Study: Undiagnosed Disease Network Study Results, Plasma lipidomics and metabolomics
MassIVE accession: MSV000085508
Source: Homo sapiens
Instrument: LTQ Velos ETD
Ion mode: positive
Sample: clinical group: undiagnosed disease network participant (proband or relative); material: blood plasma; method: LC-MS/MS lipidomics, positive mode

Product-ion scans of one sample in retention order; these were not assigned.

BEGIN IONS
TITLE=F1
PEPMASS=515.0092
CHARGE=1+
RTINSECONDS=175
497.2969 999
498.3000 295
496.1347 225
456.5260 199
432.7999 193
479.2149 137
454.9754 130
505.7573 115
425.4180 97
506.7885 83
357.0932 83
416.8825 82
211.0619 72
483.2901 65
438.0974 63
468.2058 55
329.0595 54
287.0940 51
269.0464 49
340.1354 48
295.0535 48
459.1852 48
END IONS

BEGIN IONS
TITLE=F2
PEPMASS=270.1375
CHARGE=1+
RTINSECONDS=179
210.1853 999
239.9192 671
229.9234 522
227.2122 274
149.9236 189
224.1986 170
123.8921 151
141.9767 145
END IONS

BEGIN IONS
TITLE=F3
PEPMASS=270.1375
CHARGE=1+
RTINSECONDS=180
227.1124 999
252.1436 590
253.1587 307
103.0469 279
120.1254 202
209.0583 118
210.1127 110
194.9460 95
238.2043 70
129.1710 66
196.2332 66
157.1115 57
228.0125 54
123.0653 53
225.1442 48
234.2892 46
156.0229 45
244.0424 43
200.1098 42
114.0112 37
168.9525 36
212.0858 32
END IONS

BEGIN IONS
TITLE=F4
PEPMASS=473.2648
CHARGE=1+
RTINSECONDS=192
373.1336 999
426.2592 291
333.1458 207
455.1836 178
415.1896 146
184.0903 129
302.2879 100
454.2957 80
417.2062 74
456.2203 70
375.1764 66
437.2254 63
441.0576 53
102.0413 53
385.1938 51
414.1755 43
122.8843 38
383.1183 37
413.2204 37
269.0356 34
388.0131 29
251.0380 26
END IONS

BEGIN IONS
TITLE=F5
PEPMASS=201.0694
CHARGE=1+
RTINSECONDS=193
183.1708 999
159.9597 827
183.9932 454
154.8081 339
142.0382 330
169.0985 305
140.1053 285
156.0976 283
158.1388 249
113.9982 242
173.1520 223
127.1370 101
182.2008 87
172.0794 63
103.0333 51
72.1032 44
132.1136 42
END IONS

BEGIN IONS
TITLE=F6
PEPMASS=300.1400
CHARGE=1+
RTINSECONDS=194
283.1107 999
282.3494 758
239.9757 209
241.1912 143
168.1462 81
272.2189 81
284.0453 72
127.0993 72
212.0531 68
290.7305 65
223.2668 57
256.2086 54
258.1614 50
281.3480 46
123.1305 45
254.2641 43
272.9385 39
114.0059 35
236.0334 35
137.1189 33
264.3092 32
259.0734 29
END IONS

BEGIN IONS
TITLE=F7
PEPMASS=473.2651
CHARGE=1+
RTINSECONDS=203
455.1030 999
413.0619 243
375.1260 175
415.2388 173
351.3776 169
414.3104 168
417.3479 123
357.1876 107
456.0823 103
431.0756 97
373.2126 92
427.3528 80
371.1405 77
385.2939 76
437.0352 72
390.1468 64
429.0359 63
399.1900 59
317.8973 57
274.8423 55
327.0874 52
341.2024 49
END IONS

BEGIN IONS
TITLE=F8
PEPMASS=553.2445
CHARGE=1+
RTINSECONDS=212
495.0446 999
493.0218 192
535.1612 138
455.0497 108
534.2988 73
468.1263 62
517.1214 45
532.9962 41
470.9912 35
521.2096 35
136.9481 31
439.2309 31
536.1234 30
369.4157 28
453.1712 27
495.6515 26
509.1634 25
513.6530 25
465.1940 25
433.3307 24
368.0607 24
541.3411 22
END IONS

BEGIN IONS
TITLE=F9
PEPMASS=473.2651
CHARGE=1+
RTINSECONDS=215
455.2545 999
415.1021 623
408.8005 520
454.2048 475
443.2619 265
417.1486 264
269.1566 248
437.2423 227
429.5102 224
327.1068 204
357.3015 202
288.0832 156
375.1203 142
227.2469 139
188.9167 136
371.2297 133
139.0040 133
456.2211 126
336.9514 114
291.1289 108
281.2944 106
219.1375 105
END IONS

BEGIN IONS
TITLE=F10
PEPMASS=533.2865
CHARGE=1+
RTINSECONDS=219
501.1114 999
469.2308 860
443.1458 196
515.2065 190
435.1539 126
524.9239 103
497.2204 73
516.2650 68
473.1129 52
498.2859 39
475.1716 37
459.1709 28
489.1740 28
491.0666 26
419.4789 26
179.1149 25
499.2831 22
533.2820 21
END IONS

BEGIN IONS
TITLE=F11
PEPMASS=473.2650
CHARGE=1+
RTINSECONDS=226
455.3400 999
412.9362 432
415.1636 282
438.4250 247
313.0225 172
429.1869 119
382.3517 114
456.4717 94
215.1287 89
365.3373 85
332.2695 81
305.0775 77
163.0059 76
417.5057 76
437.3246 73
441.2149 71
414.1065 68
137.0070 64
291.1737 62
425.2861 58
464.9518 55
374.1719 53
END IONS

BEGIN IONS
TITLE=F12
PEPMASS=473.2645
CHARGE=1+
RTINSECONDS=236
455.3136 999
437.2312 523
363.1113 342
454.3300 330
415.1865 306
321.1210 292
417.3509 237
426.3581 201
371.1666 166
456.0961 163
208.8716 158
319.6739 127
443.0719 127
287.1425 84
343.1648 66
198.9753 65
375.8763 56
414.2770 53
405.1817 53
427.4705 42
END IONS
